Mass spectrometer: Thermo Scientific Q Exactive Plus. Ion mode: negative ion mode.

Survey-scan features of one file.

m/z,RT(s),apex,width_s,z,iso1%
525.310,837,1.9e5,3,-,-
413.096,837,1.7e5,3,-,-
440.189,837,1.6e5,3,-,-
386.293,837,1.5e5,3,-,-
382.183,837,1.3e5,3,-,-
943.796,837,1.2e5,2,-,-
97.439,837,9.2e4,5,-,-
727.415,837,6.6e5,3,1,39
453.264,837,2.6e5,6,1,18
593.372,837,1.8e5,4,-,-
981.716,837,1.4e5,3,-,-
384.238,837,1.3e5,4,-,-
357.220,837,1.3e5,4,-,-
584.206,838,7.6e5,3,-,-
433.298,838,4.1e5,3,1,27
406.260,838,3.6e5,6,1,24
586.202,838,2.6e5,3,-,-
474.247,838,1.5e5,6,-,-
669.222,838,1.3e5,2,-,-
389.272,839,1.1e6,2,1,26
481.283,839,3.1e5,2,1,26
435.236,839,2.7e5,7,1,24
438.220,839,1.2e5,3,-,-
474.288,839,1.1e5,2,-,-
336.256,839,1.1e5,2,-,-
84.991,839,5.1e5,3,-,-
269.214,839,1.5e5,3,1,18
505.227,839,1.1e5,6,-,-
409.236,839,1.0e5,2,-,-
115.921,841,7.5e5,9,-,-
563.347,841,4.6e5,3,1,33
437.257,841,4.2e5,3,1,23
322.277,841,3.4e5,3,1,23
84.008,841,3.2e5,3,-,-
622.544,841,1.3e5,3,1,33
146.939,841,1.2e5,18,-,-
602.358,841,1.0e5,3,1,32
365.167,841,9.8e4,3,-,-
480.312,842,3.3e5,3,1,19
535.403,842,1.3e5,15,1,45
634.454,842,1.2e5,3,1,32
309.176,842,7.6e5,6,1,17
537.325,842,1.5e5,3,1,34
479.340,843,3.1e5,3,1,33
433.334,843,9.4e4,3,1,37
326.235,844,1.0e6,3,1,19
451.330,844,3.2e5,3,1,23
325.223,844,1.9e5,3,-,-
297.245,844,7.9e5,2,1,19
392.250,844,4.5e5,11,1,19
607.389,844,2.0e5,3,1,33
393.230,845,3.9e5,2,1,24
295.229,846,2.5e5,3,1,22
115.921,846,9.5e5,8,-,-
271.229,846,5.0e5,2,1,16
152.979,846,1.7e5,22,-,-
180.974,846,1.7e5,18,-,-
248.962,846,1.5e5,17,-,-
287.973,846,1.4e5,16,-,-
219.985,846,1.3e5,18,-,-
190.930,847,2.6e5,18,-,-
151.997,847,2.4e5,22,1,5
326.984,847,1.0e5,18,-,-
185.951,847,9.8e4,17,-,-
326.236,848,1.0e6,3,1,21
568.365,848,3.5e5,6,1,30
783.601,848,1.2e5,13,1,50
744.567,848,3.1e5,13,1,46
349.204,849,6.5e5,2,1,21
220.148,849,5.6e5,3,1,16
555.287,849,2.4e5,6,1,27
418.299,849,1.0e5,2,-,-
144.924,850,5.1e5,3,-,-
567.336,850,1.2e5,4,1,41
607.390,850,2.4e5,3,1,39
386.239,850,2.2e5,7,1,23
447.066,850,2.0e5,3,1,33
375.277,850,1.1e5,4,-,-
339.217,851,4.4e5,3,1,19
739.452,851,2.9e5,3,1,39
378.228,851,1.8e5,3,1,17
419.304,851,1.3e5,4,1,21
356.246,851,1.3e5,3,-,-
356.283,851,1.2e5,5,1,22
463.330,851,1.1e5,3,-,-
507.372,852,2.1e5,4,1,31
373.165,852,7.6e5,2,1,22
412.176,852,2.8e5,2,1,23
351.183,852,1.5e5,2,-,-
461.366,852,1.1e5,3,1,31
441.153,852,9.9e4,3,1,23
961.653,853,9.5e4,17,1,65
477.346,854,4.9e5,3,1,27
516.357,854,2.0e5,3,1,32
298.007,854,1.4e5,15,1,10
424.288,855,2.3e5,4,1,32
523.367,855,1.0e5,4,1,34
403.288,855,6.2e5,3,1,26
621.404,855,3.8e5,3,1,40
401.145,855,9.8e4,3,-,-
583.352,855,9.6e4,3,1,28
443.304,856,2.2e5,3,-,-
369.207,856,1.8e5,3,1,20
146.967,856,1.1e5,6,-,-
313.277,857,3.6e5,3,1,19
464.317,857,1.3e5,5,1,23
521.336,857,9.6e4,3,1,28
483.276,857,3.6e5,9,1,25
356.189,857,2.1e5,3,1,21
444.315,857,1.0e5,2,1,32
124.002,858,1.0e6,7,1,3
84.991,858,7.3e5,21,1,1
144.924,858,7.2e5,8,-,-
191.009,858,4.9e5,19,1,7
101.981,858,4.2e5,9,-,-
390.304,858,2.9e5,3,1,25
312.256,858,1.0e5,2,1,22
606.245,860,1.6e5,2,1,43
438.288,860,1.4e5,2,1,26
106.042,860,5.3e5,4,-,-
399.277,860,3.7e5,4,1,23
465.315,860,1.0e5,4,1,41
392.250,861,1.6e5,5,1,16
497.261,861,9.3e5,4,1,29
382.299,861,1.8e5,3,-,-
132.869,861,1.7e5,5,-,-
134.866,861,9.7e4,5,-,-
344.283,862,1.0e6,2,1,19
231.933,862,9.5e5,3,-,-
277.219,862,7.0e5,2,1,19
297.245,862,4.4e5,3,1,20
377.145,862,3.7e5,3,1,26
582.514,862,3.3e5,3,1,38
117.929,862,2.9e5,4,1,6
377.275,862,2.5e5,4,1,23
99.926,862,2.1e5,26,1,6
187.943,862,2.0e5,3,-,-
491.281,862,1.6e5,3,1,24
386.239,862,1.1e5,9,1,23
440.237,862,1.0e5,2,-,-
785.606,862,1.0e5,7,1,62
589.307,863,4.3e5,3,1,36
361.273,863,2.2e5,2,-,-
451.273,863,1.7e5,2,1,23
270.944,863,1.9e5,25,1,11
383.294,863,1.3e5,3,-,-
410.276,863,1.2e5,3,1,25
101.981,864,2.9e5,22,-,-
351.205,864,6.6e5,3,1,19
173.980,864,1.1e5,5,-,-
305.199,864,1.1e5,3,-,-
390.216,864,9.8e4,2,-,-
106.042,865,4.5e5,3,-,-
191.009,865,3.3e5,14,-,-
401.236,865,1.9e5,3,1,24
152.979,865,1.3e5,15,-,-
355.230,865,1.3e5,3,1,21
298.008,865,1.2e5,3,-,-
219.985,865,9.6e4,15,-,-
555.287,866,6.6e5,8,1,28
691.408,866,1.2e5,3,1,45
389.249,867,2.6e5,2,1,24
407.246,867,1.5e5,2,1,18
353.233,868,1.2e5,3,1,20
611.288,868,1.1e5,5,1,31
124.002,869,6.6e5,16,1,3
621.525,869,2.2e5,11,1,40
144.924,870,1.0e6,10,-,-
169.027,870,7.0e5,19,1,6
589.307,870,5.2e5,5,1,38
378.304,870,3.3e5,2,1,24
395.223,870,2.1e5,2,1,30
512.326,870,1.0e5,3,1,30
599.504,870,9.6e4,7,1,37
106.042,871,8.1e5,2,1,5
487.116,871,1.6e5,2,1,35
526.128,871,1.0e5,3,1,36
85.013,871,9.6e4,19,-,-
285.245,873,6.5e5,3,1,18
327.292,873,5.0e5,3,1,21
84.008,873,9.5e4,6,-,-
409.309,873,9.6e5,3,1,25
360.270,873,9.3e5,2,1,21
387.289,873,4.5e5,2,1,23
106.042,874,5.1e5,2,-,-
163.114,876,4.2e5,2,1,11
353.202,876,3.9e5,6,-,-
424.252,876,2.5e5,2,1,30
251.950,876,1.1e5,9,-,-
473.315,876,2.2e5,3,1,29
106.042,876,1.5e5,2,-,-
512.325,876,1.3e5,7,1,32
89.025,877,2.1e5,12,-,-
351.170,877,1.1e5,5,-,-
327.292,878,4.8e5,3,1,24
483.276,879,1.0e6,8,1,24
426.304,879,6.4e5,4,1,27
549.290,879,2.8e5,9,1,34
588.301,879,2.4e5,10,-,-
566.319,879,2.0e5,8,1,31
511.321,879,1.1e5,4,-,-
640.502,879,1.0e5,14,-,-
183.935,879,2.4e5,51,-,-
349.173,879,1.8e5,5,1,22
303.235,880,2.7e5,2,1,22
421.108,880,1.2e5,5,1,21
477.336,882,1.6e5,5,1,34
392.320,883,6.1e5,6,1,25
639.499,883,2.3e5,14,-,-
635.504,883,1.9e5,5,1,42
106.042,883,1.0e6,2,1,5
585.347,884,2.2e5,3,1,33
607.389,884,4.6e5,2,1,37
455.316,884,9.5e4,5,1,23
124.002,885,3.1e5,2,-,-
329.251,885,2.7e5,4,1,23
613.483,885,1.5e5,3,1,39
341.145,886,1.3e5,2,-,-
586.465,886,1.0e5,3,1,43
596.493,887,7.4e5,4,1,37
426.304,887,3.0e5,2,1,24
99.926,887,2.6e5,22,-,-
369.267,887,1.9e5,2,1,19
117.929,887,1.8e5,6,-,-
505.266,887,1.8e5,4,1,33
618.314,887,1.3e5,4,1,36
539.324,887,1.2e5,3,1,24
762.600,887,1.0e5,14,1,48
231.933,887,9.0e5,6,-,-
101.934,887,3.5e5,10,1,6
116.922,887,3.4e5,23,-,-
187.943,887,2.1e5,5,-,-
311.171,887,1.9e5,5,1,20
265.150,887,1.3e5,6,-,-
353.203,887,1.1e5,5,1,22
433.348,887,1.0e5,6,1,29
466.169,887,9.1e4,4,1,24
106.042,888,4.6e5,2,-,-
325.240,888,2.5e5,3,1,21
559.477,888,1.7e5,3,1,43
465.307,888,1.6e5,4,1,32
339.202,888,1.0e5,5,1,20
591.467,888,1.9e5,16,1,37
493.339,888,1.5e5,4,1,32
98.940,888,1.4e5,9,-,-
377.275,889,2.8e5,6,1,21
134.896,889,1.8e5,25,-,-
379.161,889,3.4e5,6,1,25
145.925,889,2.1e5,18,-,-
113.927,889,1.5e5,17,-,-
452.320,889,1.3e5,2,1,29
443.297,889,1.2e5,5,1,31
350.236,889,9.7e4,3,-,-
180.974,889,9.1e4,14,-,-
586.509,890,3.3e5,6,1,39
473.315,890,3.2e5,3,1,26
421.229,890,2.0e5,4,1,21
391.265,891,1.0e6,2,1,23
401.293,891,6.8e5,2,1,23
431.319,891,2.2e5,2,1,31
635.530,891,1.5e5,2,1,43
783.591,891,1.3e5,9,1,50
106.042,892,8.8e5,2,1,5
475.346,892,2.5e5,4,1,30
365.249,892,1.5e5,3,1,27
145.053,892,9.2e4,2,-,-
397.229,892,2.5e5,6,1,20
107.037,892,1.3e5,2,-,-
134.866,892,9.5e4,10,-,-
429.198,892,9.3e4,2,-,-
479.362,893,2.1e5,3,1,29
354.304,893,1.8e5,3,1,24
362.240,893,1.5e5,8,1,21
503.218,893,1.9e5,4,1,38
584.224,893,1.2e5,4,1,43
518.374,893,9.6e4,3,1,25
606.245,894,5.7e5,3,1,42
375.187,894,2.3e5,6,-,-
625.520,894,1.5e5,4,1,39
367.267,894,9.1e4,3,1,31
299.261,896,1.4e5,3,1,20
129.977,896,1.0e5,14,-,-
379.161,896,1.9e5,3,1,25
326.190,896,1.8e5,18,-,-
577.399,897,1.3e5,4,1,35
106.042,898,2.7e5,2,-,-
325.186,898,9.5e5,18,-,-
391.265,898,4.0e5,3,1,22
305.251,898,3.2e5,2,1,20
405.177,898,2.2e5,3,1,26
596.494,899,1.3e5,6,1,34
351.189,900,1.7e5,3,1,19
402.304,900,2.3e5,2,1,27
653.306,900,2.2e5,5,1,39
635.505,901,1.5e5,5,1,39
124.002,902,6.1e5,6,1,3
168.988,902,1.2e5,6,-,-
84.991,902,5.0e5,19,1,1
101.982,902,3.7e5,13,-,-
191.009,902,3.3e5,6,-,-
151.998,902,1.4e5,13,1,5
298.008,902,1.3e5,5,1,12
152.979,902,9.5e4,13,-,-
106.042,903,7.7e5,1,1,4
169.027,905,4.4e5,6,-,-
591.265,906,9.0e5,3,1,38
676.282,906,2.3e5,3,1,42
368.320,906,1.7e5,3,1,22
106.042,907,8.5e5,1,1,5
428.320,908,2.1e5,3,1,28
144.924,909,6.0e5,4,-,-
124.002,910,4.9e5,8,-,-
169.027,910,4.5e5,3,-,-
146.967,910,1.4e5,14,-,-
481.160,911,1.6e5,2,1,33
299.261,911,1.3e5,3,1,21
145.053,911,1.2e5,2,-,-
83.026,911,1.0e5,2,-,-
372.314,912,1.8e5,4,1,23
84.991,912,3.1e5,3,-,-
389.305,913,9.7e4,2,-,-
116.929,914,5.9e5,2,-,-
355.324,914,3.4e5,3,1,24
99.926,914,2.0e5,17,1,6
355.161,914,2.0e5,4,1,20
509.292,914,1.7e5,4,1,28
586.509,914,1.6e5,4,1,34
187.943,914,1.1e5,4,-,-
354.304,914,1.1e5,3,1,21
325.187,915,8.4e5,4,1,20
231.933,915,5.2e5,4,-,-
116.922,915,3.0e5,5,-,-
293.181,915,2.2e5,4,1,16
101.934,915,2.0e5,5,-,-
265.150,915,1.7e5,4,1,14
113.927,915,1.4e5,15,-,-
128.036,915,1.1e5,4,-,-
311.171,915,9.9e4,4,1,22
339.202,915,1.7e5,4,1,22
255.235,915,1.3e5,3,1,17
465.308,915,9.7e4,4,1,29
493.339,915,9.4e4,4,1,33
106.042,915,8.5e5,2,-,-
481.161,915,2.9e5,2,1,36
699.525,915,1.4e5,5,1,47
107.037,915,1.4e5,2,-,-
616.520,915,1.2e5,4,1,36
131.037,915,9.7e4,2,-,-
353.309,916,1.1e5,2,1,18
132.869,916,1.0e5,8,-,-
169.027,917,5.5e5,13,-,-
84.991,917,2.0e5,4,-,-
146.967,917,1.1e5,3,-,-
124.002,918,2.6e5,2,1,4
183.936,918,2.0e5,17,1,3
101.982,918,1.8e5,3,-,-
191.009,918,1.3e5,3,1,7
481.161,919,1.4e5,3,1,37
116.922,920,2.6e5,12,-,-
107.037,920,1.8e5,4,-,-
381.177,920,1.8e5,8,1,27
131.037,920,1.5e5,4,-,-
647.494,920,1.5e5,8,1,45
90.010,920,1.3e5,3,-,-
325.187,921,3.9e5,3,1,19
101.934,921,1.6e5,5,-,-
293.182,921,1.5e5,4,1,14
563.508,921,1.2e5,3,1,39
465.308,921,1.2e5,3,1,28
459.351,921,6.8e5,3,1,33
327.256,921,3.0e5,3,1,19
339.202,921,1.8e5,4,1,21
265.150,921,1.6e5,4,1,16
388.255,921,1.4e5,4,1,17
593.483,921,1.2e5,8,1,37
653.306,922,3.2e5,6,1,34
573.456,922,2.0e5,8,1,40
106.042,923,8.1e5,2,1,7
84.991,923,1.3e5,5,-,-
100.934,924,1.0e6,2,-,-
144.924,925,1.0e6,3,-,-
169.027,925,4.5e5,4,-,-
101.934,925,1.3e5,3,-,-
541.324,926,9.3e4,4,1,37
1003.609,927,9.1e4,3,1,65
84.991,929,1.5e5,7,-,-
145.053,929,1.0e5,2,1,9
169.027,930,4.8e5,3,-,-
337.208,930,1.2e5,6,1,13
101.981,930,1.1e5,6,-,-
99.926,930,9.0e4,3,-,-
124.002,931,3.0e5,10,1,3
191.009,931,1.4e5,10,1,6
196.038,931,2.0e5,7,1,7
84.991,935,1.0e5,2,-,-
106.042,936,1.0e6,2,-,-
144.924,937,4.9e5,3,-,-
115.921,937,1.0e6,27,-,-
457.229,937,2.3e5,4,1,28
393.280,937,1.4e5,3,1,25
